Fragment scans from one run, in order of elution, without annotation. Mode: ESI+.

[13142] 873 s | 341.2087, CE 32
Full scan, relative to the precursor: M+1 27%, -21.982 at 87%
309.1740 <491>  323.1899 <97>  327.1841 <999>

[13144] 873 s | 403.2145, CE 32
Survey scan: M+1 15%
72.9371 <49>  80.9480 <72>  90.0486 <45>  91.0554 <46>  95.0504 <36>  103.0164 <46>  283.2644 <190>  284.2654 <70>  323.1692 <58>  333.1533 <67>  335.1657 <179>  351.1645 <132>  353.1768 <466>  369.1714 <56>  371.1884 <999>  385.2119 <56>  389.1988 <295>

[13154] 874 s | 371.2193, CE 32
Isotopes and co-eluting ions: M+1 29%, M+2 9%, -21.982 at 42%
55.0352 <25>  80.9478 <33>  81.9745 <25>  202.8744 <73>  218.8683 <69>  220.8832 <36>  268.2616 <32>  304.9445 <107>  310.9330 <54>  322.9550 <115>  335.3943 <40>  357.2537 <47>  371.2209 <999>

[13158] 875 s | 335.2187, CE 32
91.0540 <118>  216.8743 <50>  299.1972 <71>  303.1407 <60>  317.2063 <88>  335.2179 <999>

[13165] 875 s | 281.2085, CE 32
57.0700 <763>  69.0701 <876>  71.0854 <507>  80.9473 <569>  81.0698 <649>  83.0853 <776>  84.9599 <646>  95.0852 <999>  97.1008 <636>  109.1010 <700>  165.0924 <871>  180.8896 <932>  202.8956 <476>  208.8829 <923>  211.1118 <588>  220.9043 <602>  225.1257 <548>  226.8925 <883>

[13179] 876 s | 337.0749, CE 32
67.9355 <142>  80.9478 <100>  139.0735 <121>  190.8723 <138>  201.8640 <117>  202.8722 <618>  208.8839 <204>  218.8672 <999>  220.8838 <567>  230.8685 <151>  234.9005 <110>  242.9029 <104>  258.8631 <223>  290.9663 <436>  304.9468 <106>  308.8976 <197>  308.9705 <304>  322.9277 <129>

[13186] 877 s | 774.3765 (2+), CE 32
291.8021 <126>  397.9050 <145>  405.8743 <136>  439.9159 <578>  440.9178 <188>  453.9293 <143>  584.9193 <226>  596.8961 <188>  598.8925 <999>  599.8942 <464>  600.8885 <149>  612.9051 <138>  743.8793 <125>  757.8679 <357>  758.8713 <262>  759.8706 <129>  916.8661 <228>  917.8373 <228>

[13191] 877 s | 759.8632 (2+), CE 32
291.8039 <63>  397.9029 <90>  405.8759 <108>  435.9228 <95>  437.9224 <69>  439.9158 <372>  440.9179 <86>  453.9286 <123>  584.8986 <83>  596.8955 <176>  597.9002 <79>  598.8907 <999>  599.8930 <323>  600.8850 <74>  612.8857 <84>  757.8666 <270>  759.8713 <67>  920.8483 <108>

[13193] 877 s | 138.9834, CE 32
53.0290 <621>  54.9164 <639>  58.8930 <729>  59.9706 <956>  73.8955 <815>  75.0910 <962>  83.9930 <976>  85.9013 <999>  89.1243 <951>  99.0233 <773>  102.1381 <837>  135.9647 <851>

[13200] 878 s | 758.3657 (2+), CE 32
291.8043 <108>  405.8776 <119>  435.9199 <122>  437.9191 <150>  439.9152 <426>  453.9272 <131>  584.9053 <134>  596.8946 <462>  597.9019 <127>  598.8907 <999>  599.8893 <378>  600.8849 <104>  612.8896 <114>  613.8974 <105>  755.8636 <137>  916.8408 <132>  917.8538 <178>  918.8501 <123>

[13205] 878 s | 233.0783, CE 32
56.9653 <61>  84.9597 <207>  99.0804 <111>  100.9913 <95>  127.0076 <31>  145.0175 <31>  155.0383 <267>  171.0068 <43>  173.0486 <776>  175.0022 <33>  183.0341 <67>  187.0023 <48>  189.0158 <81>  191.0590 <160>  201.0449 <999>  205.0098 <104>  219.0282 <208>  219.0614 <65>

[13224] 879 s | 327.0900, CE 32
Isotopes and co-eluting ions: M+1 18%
56.9650 <52>  80.9481 <137>  82.9449 <72>  84.9598 <527>  98.9844 <999>  139.0740 <47>  153.0676 <40>  174.9915 <277>  192.0101 <86>  210.0205 <57>  211.0260 <53>  251.0031 <48>  271.0665 <127>  289.0753 <103>  299.0969 <60>  313.2069 <55>  317.1088 <61>  327.0889 <902>

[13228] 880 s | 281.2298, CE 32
57.0699 <620>  69.0697 <388>  71.0486 <390>  80.9478 <733>  81.0702 <529>  84.9592 <730>  95.0851 <679>  97.1004 <390>  99.0621 <527>  109.1004 <499>  165.0886 <722>  180.8875 <784>  208.8829 <999>  220.9063 <403>  237.0083 <503>  238.8949 <615>  245.2267 <462>  270.2366 <378>

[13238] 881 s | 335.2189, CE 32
70.9840 <14>  80.9480 <20>  91.0543 <43>  216.8747 <20>  275.1526 <23>  303.1404 <32>  303.2301 <17>  317.2115 <34>  335.2206 <999>

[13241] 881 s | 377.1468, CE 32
80.9476 <430>  166.9885 <237>  194.9799 <303>  220.8863 <239>  257.2114 <281>  278.9432 <288>  296.9576 <325>  299.0585 <284>  328.4029 <289>  331.1442 <293>  349.4069 <999>  358.4126 <293>

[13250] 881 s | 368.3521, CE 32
80.9479 <283>  283.1796 <189>  302.7632 <168>  309.2773 <999>  368.3503 <664>

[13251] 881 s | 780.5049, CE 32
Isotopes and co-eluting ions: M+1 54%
80.9474 <75>  332.2278 <70>  448.3080 <61>  780.5038 <999>

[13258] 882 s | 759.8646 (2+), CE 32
291.8053 <75>  397.9062 <73>  405.8762 <107>  435.9217 <98>  437.9214 <73>  439.9158 <352>  440.9184 <79>  453.9285 <107>  538.8688 <58>  584.9070 <85>  596.8985 <169>  597.9066 <81>  598.8911 <999>  599.8916 <304>  600.8943 <75>  612.8925 <82>  757.8687 <242>  920.8286 <90>

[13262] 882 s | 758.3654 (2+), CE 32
291.8078 <121>  405.8744 <159>  435.9254 <181>  437.9169 <154>  439.9160 <425>  440.9164 <101>  453.9337 <162>  584.9002 <151>  594.8943 <104>  596.8987 <491>  597.8941 <110>  598.8924 <999>  599.8958 <366>  612.8974 <124>  755.8773 <148>  916.8265 <115>  917.8402 <163>  918.8361 <144>

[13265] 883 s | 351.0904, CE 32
67.9351 <57>  80.9481 <64>  84.9384 <52>  201.8665 <74>  202.8740 <416>  203.8805 <68>  218.8680 <497>  219.8741 <64>  220.8830 <424>  230.8662 <62>  234.9040 <56>  258.8627 <87>  274.9825 <142>  304.9430 <471>  319.2251 <130>  322.9556 <654>  336.9305 <57>  351.0928 <999>

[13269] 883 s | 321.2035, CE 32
80.9476 <232>  82.9446 <113>  132.9018 <118>  146.9816 <999>  203.0443 <334>  204.8748 <201>  206.8878 <165>  216.8749 <152>  220.8733 <194>  221.0549 <454>  221.8790 <132>  222.8836 <266>  233.1174 <115>  245.1505 <183>  261.1465 <130>  289.1774 <331>  303.2281 <135>  306.9375 <336>

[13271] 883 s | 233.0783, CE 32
56.9647 <62>  84.9597 <219>  99.0806 <102>  100.9914 <77>  115.0065 <39>  145.0166 <35>  155.0383 <300>  156.9912 <36>  171.0058 <34>  173.0487 <814>  183.0337 <82>  187.0018 <45>  189.0163 <78>  191.0591 <167>  201.0448 <999>  205.0099 <115>  219.0260 <182>  219.0587 <96>

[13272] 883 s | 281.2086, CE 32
57.9347 <412>  80.9478 <396>  81.0699 <472>  82.9446 <439>  84.9595 <546>  95.0862 <535>  107.0848 <421>  165.0897 <999>  180.8883 <672>  202.8958 <388>  208.8835 <836>  224.8695 <369>  226.8884 <619>  237.0109 <409>

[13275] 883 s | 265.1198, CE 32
72.9370 <365>  80.9473 <230>  84.9596 <428>  96.9373 <221>  144.9591 <208>  146.9742 <539>  202.9849 <462>  203.8776 <227>  206.8664 <401>  208.8823 <432>  220.9469 <303>  220.9953 <690>  224.8791 <397>  227.9517 <999>  232.9969 <255>  234.9614 <211>  236.9530 <306>  243.9592 <226>

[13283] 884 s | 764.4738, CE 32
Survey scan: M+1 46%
84.9363 <45>  430.2924 <85>  619.3669 <32>  746.4592 <64>  764.4742 <999>

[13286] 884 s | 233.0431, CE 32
56.9652 <62>  84.9599 <189>  99.0806 <104>  100.9912 <101>  115.0067 <34>  155.0382 <264>  171.0067 <37>  173.0488 <771>  175.0021 <34>  183.0330 <71>  187.0023 <44>  189.0165 <71>  191.0590 <141>  201.0447 <999>  205.0097 <104>  217.1596 <26>  219.0282 <198>  219.0610 <71>

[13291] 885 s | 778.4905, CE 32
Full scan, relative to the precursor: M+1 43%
80.9478 <58>  97.8730 <45>  191.8858 <46>  506.3001 <50>  604.3504 <52>  778.4894 <999>

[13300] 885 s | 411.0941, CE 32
80.9481 <9>  369.7020 <5>  411.0937 <999>

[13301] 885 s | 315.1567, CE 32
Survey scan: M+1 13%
67.9943 <56>  80.9482 <158>  171.0048 <95>  245.0781 <84>  283.0483 <100>  285.0173 <76>  297.1894 <77>  301.0604 <558>  315.1594 <999>

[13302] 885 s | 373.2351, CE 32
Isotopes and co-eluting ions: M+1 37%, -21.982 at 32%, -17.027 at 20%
73.0470 <31>  80.9478 <33>  84.0271 <13>  86.0962 <17>  91.0570 <14>  261.0736 <31>  283.2633 <147>  284.2664 <384>  287.0060 <41>  357.0711 <35>  373.2386 <999>

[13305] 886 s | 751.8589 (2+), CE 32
276.9470 <160>  397.9129 <153>  405.8667 <151>  437.9172 <202>  439.9128 <308>  440.9077 <146>  584.8735 <162>  596.8968 <344>  598.8956 <999>  599.8956 <240>  711.8140 <156>  757.8516 <180>

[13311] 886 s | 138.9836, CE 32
59.0827 <838>  74.9351 <791>  75.8826 <780>  81.0229 <850>  86.0170 <945>  100.9545 <999>  135.1754 <818>

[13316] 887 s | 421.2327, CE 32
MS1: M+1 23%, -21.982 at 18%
80.9478 <29>  90.0543 <26>  146.9819 <200>  189.9543 <32>  198.8326 <28>  203.0454 <38>  221.0534 <69>  321.1448 <250>  421.2284 <999>

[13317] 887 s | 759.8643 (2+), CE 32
291.8064 <65>  397.9023 <76>  405.8726 <112>  435.9216 <103>  437.9161 <67>  439.9153 <348>  440.9172 <65>  453.9252 <114>  538.8772 <59>  584.9020 <108>  596.8971 <169>  597.9057 <80>  598.8914 <999>  599.8925 <308>  600.8932 <70>  612.8921 <90>  757.8644 <224>  920.8417 <101>

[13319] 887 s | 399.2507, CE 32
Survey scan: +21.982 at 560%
57.0700 <502>  83.0849 <355>  199.0721 <999>  299.1638 <578>

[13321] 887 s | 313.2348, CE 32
73.0469 <14>  80.9476 <21>  91.0543 <216>  149.0232 <110>  202.8735 <18>  218.8667 <17>  220.8806 <15>  265.0221 <27>  266.9977 <19>  281.0524 <97>  283.0319 <68>  285.1732 <13>  296.9533 <36>  297.0439 <29>  299.0615 <469>  299.1402 <17>  300.0616 <27>  313.2341 <999>

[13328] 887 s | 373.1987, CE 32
57.0704 <33>  69.0701 <32>  73.0470 <44>  80.9477 <50>  86.0962 <42>  91.0570 <23>  109.1006 <17>  261.0713 <61>  283.2634 <999>  284.2669 <360>  287.0040 <45>  357.0652 <33>  373.2031 <559>

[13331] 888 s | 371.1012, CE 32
73.0469 <128>  80.9477 <29>  91.0575 <98>  111.0417 <137>  171.0052 <46>  202.8733 <40>  218.8677 <37>  259.0576 <999>  259.1205 <33>  268.2652 <60>  285.0094 <148>  304.9406 <65>  310.9307 <45>  322.9538 <79>  325.3290 <31>  335.3903 <26>  335.8873 <27>  355.0682 <137>

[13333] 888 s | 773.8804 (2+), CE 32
291.8032 <122>  405.8739 <177>  435.9190 <148>  437.9198 <116>  439.9155 <559>  453.9237 <131>  584.9057 <219>  594.8937 <126>  596.9023 <257>  597.8948 <113>  598.8909 <999>  599.8883 <266>  612.8981 <203>  757.8690 <497>  758.8618 <176>  771.8682 <133>  916.8431 <307>  917.8469 <130>

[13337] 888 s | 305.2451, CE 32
51.9403 <122>  67.9351 <266>  84.9373 <75>  201.8648 <209>  202.8734 <597>  203.8805 <204>  216.8893 <79>  218.8684 <803>  219.8754 <282>  220.8839 <999>  221.8856 <117>  230.8680 <80>  234.9022 <166>  242.9089 <153>  258.8424 <87>  276.8523 <170>  290.9619 <262>  305.2419 <883>

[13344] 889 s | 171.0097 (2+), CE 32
72.0445 <115>  74.9309 <297>  78.9307 <118>  79.9387 <78>  89.0710 <252>  92.9460 <123>  95.9332 <277>  96.9415 <77>  106.9570 <212>  108.9414 <799>  110.9569 <999>  124.9363 <100>  124.9692 <98>  128.9864 <65>  136.9360 <89>  138.9518 <114>  156.9627 <158>  157.0179 <879>

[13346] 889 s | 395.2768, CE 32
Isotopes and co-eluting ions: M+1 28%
51.0697 <19>  80.9477 <43>  335.1183 <20>  395.2790 <999>

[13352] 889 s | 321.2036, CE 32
80.9478 <551>  84.9598 <534>  113.9554 <453>  146.9765 <423>  204.8732 <626>  206.8880 <728>  220.8696 <699>  221.8753 <527>  222.8814 <899>  233.0696 <557>  245.1506 <669>  289.1800 <991>  292.9182 <692>  306.9417 <999>

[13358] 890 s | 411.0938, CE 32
80.9475 <19>  109.1053 <11>  379.2462 <17>  411.0930 <999>

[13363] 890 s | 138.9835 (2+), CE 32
62.9499 <991>  79.0843 <999>

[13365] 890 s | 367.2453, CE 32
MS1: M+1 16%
80.9478 <53>  179.1198 <20>  335.1984 <27>  338.9340 <35>  367.2465 <999>

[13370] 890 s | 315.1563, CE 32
301.0594 <999>

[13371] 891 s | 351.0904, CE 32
67.9350 <81>  80.9477 <82>  84.9377 <108>  201.8669 <154>  202.8737 <709>  203.8786 <111>  216.8892 <86>  218.8688 <723>  219.8741 <164>  220.8841 <687>  230.8687 <83>  234.8992 <143>  258.8631 <143>  274.9813 <126>  304.9427 <741>  319.2224 <122>  322.9548 <999>  351.0912 <905>

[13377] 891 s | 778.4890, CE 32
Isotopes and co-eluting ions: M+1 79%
80.9480 <75>  113.9640 <60>  118.8636 <60>  778.4929 <999>

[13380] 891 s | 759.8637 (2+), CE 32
291.8061 <72>  397.9031 <71>  405.8739 <125>  435.9183 <96>  439.9158 <315>  440.9126 <72>  453.9269 <112>  538.8696 <53>  584.9034 <84>  596.8948 <83>  597.9059 <56>  598.8909 <999>  599.8922 <360>  600.8910 <109>  612.8998 <63>  757.8661 <223>  759.8553 <59>  920.8361 <100>

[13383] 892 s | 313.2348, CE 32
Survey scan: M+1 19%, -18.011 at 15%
80.9477 <5>  91.0544 <67>  149.0235 <33>  202.8727 <7>  218.8687 <5>  277.0957 <6>  278.9390 <5>  281.0505 <17>  283.0337 <14>  296.9538 <11>  299.0619 <81>  313.2346 <999>

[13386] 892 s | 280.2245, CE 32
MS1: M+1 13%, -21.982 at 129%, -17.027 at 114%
80.9476 <82>  81.0700 <58>  84.9598 <160>  95.0859 <55>  128.8955 <47>  143.8837 <62>  144.8891 <49>  149.0246 <153>  150.0270 <134>  161.8938 <48>  235.8916 <62>  265.9375 <91>  280.2272 <999>

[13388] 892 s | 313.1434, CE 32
80.9476 <91>  91.0543 <692>  149.0231 <324>  202.8718 <56>  281.0499 <173>  283.0281 <144>  296.9526 <85>  299.0618 <999>

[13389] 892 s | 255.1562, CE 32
80.9477 <229>  84.9598 <999>  139.0732 <175>  164.9887 <235>  182.9999 <128>  186.9363 <136>  190.9701 <128>  195.0005 <255>  196.9572 <225>  208.9781 <379>  213.0108 <462>  222.9940 <559>  226.9822 <334>  227.0320 <91>  231.0217 <114>  240.9415 <111>  241.0068 <390>  255.1597 <282>

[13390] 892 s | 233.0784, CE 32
56.9656 <54>  84.9595 <193>  99.0808 <107>  100.9910 <99>  106.9606 <29>  115.0069 <35>  155.0381 <250>  171.0069 <37>  173.0487 <753>  175.0013 <36>  183.0350 <75>  187.0020 <48>  189.0160 <74>  191.0590 <134>  201.0448 <999>  205.0115 <109>  219.0277 <174>  219.0609 <81>

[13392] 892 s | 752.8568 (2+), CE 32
162.1861 <76>  397.9045 <162>  405.8747 <119>  406.8797 <91>  416.2712 <95>  439.9178 <668>  440.9113 <103>  453.9263 <141>  481.0841 <98>  538.8737 <97>  552.8405 <113>  584.8952 <130>  596.8946 <124>  598.8907 <999>  599.8929 <296>  757.8589 <185>

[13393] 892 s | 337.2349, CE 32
51.9402 <100>  67.9355 <105>  84.9599 <81>  202.8741 <398>  208.8841 <182>  216.8872 <116>  218.8675 <754>  219.8713 <127>  220.8834 <488>  230.8691 <95>  234.8992 <102>  242.9076 <128>  258.8640 <120>  290.9663 <375>  308.8979 <143>  308.9799 <354>  322.9307 <116>  337.2362 <999>

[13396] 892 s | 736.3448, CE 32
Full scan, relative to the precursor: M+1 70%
80.9492 <655>  117.0801 <494>  215.8882 <704>  302.8113 <938>  439.9143 <999>

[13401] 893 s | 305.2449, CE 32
51.9402 <133>  67.9351 <219>  84.9376 <77>  201.8659 <192>  202.8732 <595>  203.8803 <211>  216.8891 <86>  218.8688 <836>  219.8745 <303>  220.8842 <982>  221.8841 <103>  234.8993 <125>  242.9043 <125>  258.8419 <76>  272.9496 <58>  276.8523 <154>  290.9637 <259>  305.2430 <999>

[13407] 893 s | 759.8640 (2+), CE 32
291.8080 <59>  307.8047 <54>  397.9070 <58>  405.8746 <124>  423.8833 <62>  435.9204 <108>  437.9212 <61>  439.9160 <346>  453.9304 <116>  584.9046 <86>  596.8984 <158>  597.9025 <79>  598.8910 <999>  599.8921 <286>  600.8879 <79>  612.8948 <64>  757.8658 <205>  920.8433 <98>

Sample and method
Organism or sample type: Homo sapiens
Acquired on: Thermo Q Exactive HF-X Orbitrap
Study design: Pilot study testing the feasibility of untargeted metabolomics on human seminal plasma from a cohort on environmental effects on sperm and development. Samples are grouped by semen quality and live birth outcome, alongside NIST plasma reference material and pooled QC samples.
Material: seminal plasma
Birth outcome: Not-live birth
Clinical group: low semen quality
This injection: seminal quality: LSQ; chromatography: Reversed phase; Acquity UPLC HSS T3 C18 (100 x 2.1mm, 1.8um)
Project: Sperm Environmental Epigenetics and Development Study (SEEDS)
